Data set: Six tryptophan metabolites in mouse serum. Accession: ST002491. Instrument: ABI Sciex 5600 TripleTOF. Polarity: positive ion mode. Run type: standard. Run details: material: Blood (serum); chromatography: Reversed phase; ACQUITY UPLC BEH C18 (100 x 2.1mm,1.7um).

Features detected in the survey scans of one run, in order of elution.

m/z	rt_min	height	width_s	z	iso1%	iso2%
109.101	2.89	5.6e1	48	-	-	-
165.089	2.89	5.5e1	24	-	-	-
167.069	2.89	5.0e1	17	-	-	-
307.083	2.93	5.6e1	17	-	-	-
241.884	2.97	9.6e1	10	-	-	-
163.941	2.97	4.1e1	21	-	-	-
194.118	3.01	1.1e3	10	-	-	-
309.228	3.01	1.7e2	64	-	-	-
409.283	3.01	1.4e2	14	-	-	-
98.983	3.01	7.5e1	90	-	-	-
226.952	3.01	6.4e1	21	-	-	-
467.326	3.05	1.3e2	10	-	-	-
139.076	3.05	1.1e2	29	-	-	-
183.064	3.05	1.0e2	24	-	-	-
183.963	3.05	9.3e1	36	-	-	-
445.278	3.05	8.8e1	12	-	-	-
352.241	3.05	8.6e1	12	-	-	-
299.112	3.05	8.5e1	19	-	-	-
287.145	3.05	7.7e1	40	-	-	-
483.353	3.05	5.9e1	24	-	-	-
178.121	3.09	3.6e2	7	-	-	-
393.300	3.09	3.4e2	12	-	-	-
136.924	3.09	2.6e2	10	-	-	-
184.985	3.09	2.3e2	76	-	-	-
122.096	3.09	2.0e2	14	-	-	-
184.058	3.09	1.9e2	31	-	-	-
172.955	3.09	1.9e2	10	-	-	-
171.063	3.09	1.9e2	21	-	-	-
99.969	3.09	1.6e2	29	-	-	-
62.024	3.09	1.5e2	12	-	-	-
202.047	3.09	1.4e2	24	-	-	-
281.051	3.09	1.4e2	33	-	-	-
414.272	3.09	1.1e2	31	-	-	-
123.966	3.09	9.4e1	21	-	-	-
547.342	3.09	8.4e1	48	-	-	-
239.161	3.09	8.3e1	59	-	-	-
73.532	3.09	7.7e1	31	-	-	-
276.895	3.09	6.0e1	14	-	-	-
336.129	3.13	1.7e2	21	-	-	-
371.316	3.13	1.2e2	24	-	-	-
415.232	3.13	1.1e2	26	-	-	-
296.862	3.13	9.7e1	40	-	-	-
245.098	3.13	9.0e1	26	-	-	-
272.155	3.13	8.3e1	33	-	-	-
183.927	3.13	8.1e1	29	-	-	-
274.169	3.13	8.0e1	26	-	-	-
215.091	3.13	6.8e1	38	-	-	-
129.971	3.17	1.5e2	10	-	-	-
274.172	3.17	8.8e1	33	-	-	-
210.935	3.17	7.8e1	36	-	-	-
94.965	3.17	6.8e1	24	-	-	-
75.044	3.17	6.6e1	57	-	-	-
361.236	3.17	6.0e1	24	-	-	-
111.968	3.17	5.4e1	24	-	-	-
360.209	3.21	8.2e1	29	-	-	-
214.917	3.21	6.9e1	38	-	-	-
294.863	3.25	2.6e2	10	-	-	-
392.294	3.25	1.5e2	19	-	-	-
227.064	3.25	9.1e1	17	-	-	-
77.998	3.25	7.4e1	19	-	-	-
153.053	3.29	2.0e2	14	-	-	-
115.963	3.29	1.8e2	14	-	-	-
401.215	3.29	1.7e2	33	-	-	-
234.097	3.29	1.6e2	24	-	-	-
371.207	3.29	1.5e2	57	-	-	-
271.117	3.29	1.5e2	29	-	-	-
134.082	3.29	1.3e2	38	-	-	-
160.965	3.29	1.1e2	12	-	-	-
243.085	3.29	1.1e2	7	-	-	-
153.127	3.29	1.0e2	62	-	-	-
251.187	3.29	9.8e1	12	-	-	-
355.072	3.29	9.7e1	10	-	-	-
155.068	3.29	7.0e1	36	-	-	-
69.045	3.29	7.0e1	29	-	-	-
429.243	3.33	4.8e1	19	-	-	-
235.169	3.37	6.3e1	14	-	-	-
155.002	3.37	4.0e1	14	-	-	-
169.048	3.41	4.9e1	24	-	-	-
459.256	3.45	1.5e2	24	-	-	-
425.311	3.45	1.4e2	55	-	-	-
247.894	3.45	9.6e1	12	-	-	-
256.065	3.45	9.1e1	17	-	-	-
141.068	3.45	7.5e1	24	-	-	-
123.963	3.45	7.4e1	26	-	-	-
279.182	3.45	7.3e1	12	-	-	-
302.166	3.45	7.1e1	33	-	-	-
307.085	3.45	6.3e1	45	-	-	-
253.180	3.45	6.1e1	26	-	-	-
446.121	3.45	5.6e1	19	-	-	-
262.858	3.45	5.6e1	33	-	-	-
329.191	3.49	6.1e2	14	-	-	-
191.939	3.49	2.3e2	24	-	-	-
367.269	3.49	2.3e2	24	-	-	-
109.944	3.49	2.1e2	10	-	-	-
108.959	3.49	1.7e2	10	-	-	-
327.179	3.49	1.7e2	14	-	-	-
140.997	3.49	1.3e2	33	-	-	-
223.989	3.49	1.3e2	31	-	-	-
223.063	3.49	1.3e2	12	-	-	-
108.081	3.49	1.3e2	19	-	-	-
